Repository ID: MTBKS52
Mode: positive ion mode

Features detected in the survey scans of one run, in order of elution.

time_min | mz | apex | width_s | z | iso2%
15.62 | 100.956 | 1.8e1 | 3 | - | -
15.62 | 627.559 | 1.6e1 | 5 | - | -
15.63 | 618.588 | 5.4e1 | 22 | - | -
15.63 | 594.589 | 5.2e1 | 13 | - | -
15.63 | 632.600 | 4.7e1 | 11 | - | -
15.63 | 602.567 | 4.5e1 | 6 | - | -
15.63 | 574.516 | 3.0e1 | 4 | - | -
15.63 | 630.589 | 2.9e1 | 2 | - | -
15.63 | 613.531 | 2.0e1 | 6 | - | -
15.63 | 511.492 | 1.8e1 | 4 | - | -
15.63 | 500.495 | 1.6e1 | 6 | - | -
15.64 | 608.597 | 5.1e1 | 4 | - | -
15.64 | 337.273 | 4.6e1 | 13 | - | -
15.64 | 599.395 | 4.5e1 | 5 | - | -
15.64 | 582.577 | 4.0e1 | 13 | - | -
15.64 | 595.584 | 2.9e1 | 5 | - | -
15.64 | 482.456 | 2.4e1 | 7 | - | -
15.64 | 453.782 | 2.2e1 | 14 | - | -
15.64 | 571.475 | 1.6e1 | 3 | - | -
15.64 | 600.405 | 6.9e1 | 4 | - | -
15.64 | 566.559 | 6.1e1 | 12 | - | -
15.64 | 617.420 | 5.8e1 | 5 | - | -
15.64 | 577.541 | 3.1e1 | 7 | - | -
15.64 | 626.648 | 2.2e1 | 6 | - | -
15.64 | 633.407 | 2.1e1 | 4 | - | -
15.64 | 513.524 | 1.5e1 | 3 | - | -
15.65 | 617.410 | 5.7e1 | 5 | - | -
15.65 | 542.539 | 2.2e1 | 5 | - | -
15.65 | 480.436 | 2.0e1 | 3 | - | -
15.65 | 619.428 | 1.7e1 | 6 | - | -
15.65 | 401.287 | 1.6e1 | 5 | - | -
15.66 | 554.556 | 5.1e1 | 11 | - | -
15.66 | 512.514 | 3.6e1 | 10 | - | -
15.66 | 637.614 | 2.4e1 | 5 | - | -
15.66 | 555.553 | 2.3e1 | 5 | - | -
15.66 | 357.257 | 1.7e1 | 3 | - | -
15.66 | 415.284 | 1.5e1 | 6 | - | -
15.67 | 588.539 | 4.3e1 | 7 | - | -
15.67 | 660.632 | 3.5e1 | 7 | - | -
15.67 | 471.240 | 3.2e1 | 4 | - | -
15.68 | 604.565 | 5.4e1 | 6 | - | -
15.68 | 536.515 | 4.6e1 | 8 | - | -
15.68 | 507.265 | 3.3e1 | 5 | - | -
15.69 | 538.527 | 6.1e1 | 4 | - | -
15.69 | 652.660 | 3.2e1 | 5 | - | -
15.69 | 656.602 | 2.5e1 | 7 | - | -
15.69 | 623.624 | 2.2e1 | 3 | - | -
15.69 | 533.472 | 1.5e1 | 3 | - | -
15.69 | 578.557 | 6.1e1 | 5 | - | -
15.69 | 562.528 | 5.6e1 | 31 | - | -
15.69 | 658.618 | 3.7e1 | 12 | - | -
15.69 | 589.535 | 2.6e1 | 4 | - | -
15.69 | 702.684 | 2.2e1 | 5 | - | -
15.69 | 671.613 | 1.7e1 | 4 | - | -
15.70 | 578.552 | 6.1e1 | 18 | - | -
15.70 | 662.644 | 3.9e1 | 16 | - | -
15.70 | 245.879 | 3.3e1 | 11 | - | -
15.70 | 670.623 | 1.7e1 | 5 | - | -
15.70 | 556.441 | 1.5e1 | 4 | - | -
15.70 | 335.266 | 1.3e1 | 6 | - | -
15.71 | 422.301 | 2.6e1 | 2 | - | -
15.71 | 673.626 | 2.0e1 | 2 | - | -
15.72 | 594.593 | 5.2e1 | 6 | - | -
15.72 | 512.502 | 3.0e1 | 5 | - | -
15.72 | 429.408 | 2.7e1 | 5 | - | -
15.72 | 100.961 | 2.2e1 | 6 | - | -
15.72 | 138.980 | 1.8e1 | 3 | - | -
15.72 | 623.381 | 1.3e1 | 8 | - | -
15.73 | 524.512 | 4.7e1 | 15 | - | -
15.73 | 624.624 | 4.1e1 | 6 | - | -
15.73 | 567.546 | 3.3e1 | 4 | - | -
15.73 | 619.583 | 2.8e1 | 5 | - | -
15.73 | 102.128 | 1.7e1 | 4 | - | -
15.74 | 526.526 | 3.6e1 | 3 | - | -
15.74 | 672.621 | 3.4e1 | 6 | - | -
15.74 | 101.509 | 2.7e1 | 5 | - | -
15.74 | 700.671 | 2.1e1 | 6 | - | -
15.74 | 507.461 | 1.4e1 | 5 | - | -
15.75 | 538.525 | 5.8e1 | 5 | - | -
15.75 | 534.497 | 4.1e1 | 3 | - | -
15.75 | 646.609 | 3.9e1 | 8 | - | -
15.75 | 696.645 | 2.1e1 | 3 | - | -
15.75 | 675.647 | 1.7e1 | 5 | - | -
15.75 | 716.197 | 1.6e1 | 6 | - | -
15.75 | 217.110 | 1.3e1 | 4 | - | -
15.75 | 551.529 | 3.6e1 | 3 | - | -
15.75 | 284.911 | 2.5e1 | 4 | - | -
15.75 | 537.520 | 2.3e1 | 6 | - | -
15.75 | 518.451 | 2.2e1 | 11 | - | -
15.75 | 528.533 | 2.2e1 | 3 | - | -
15.75 | 506.465 | 1.7e1 | 4 | - | -
15.76 | 591.559 | 3.6e1 | 12 | - | -
15.76 | 556.573 | 2.7e1 | 5 | - | -
15.76 | 142.990 | 2.4e1 | 8 | - | -
15.76 | 692.699 | 2.2e1 | 5 | - | -
15.76 | 547.488 | 1.9e1 | 4 | - | -
15.76 | 492.447 | 1.9e1 | 12 | - | -
15.76 | 103.953 | 1.4e1 | 6 | - | -
15.77 | 580.568 | 6.1e1 | 9 | - | -
15.77 | 604.575 | 5.7e1 | 13 | - | -
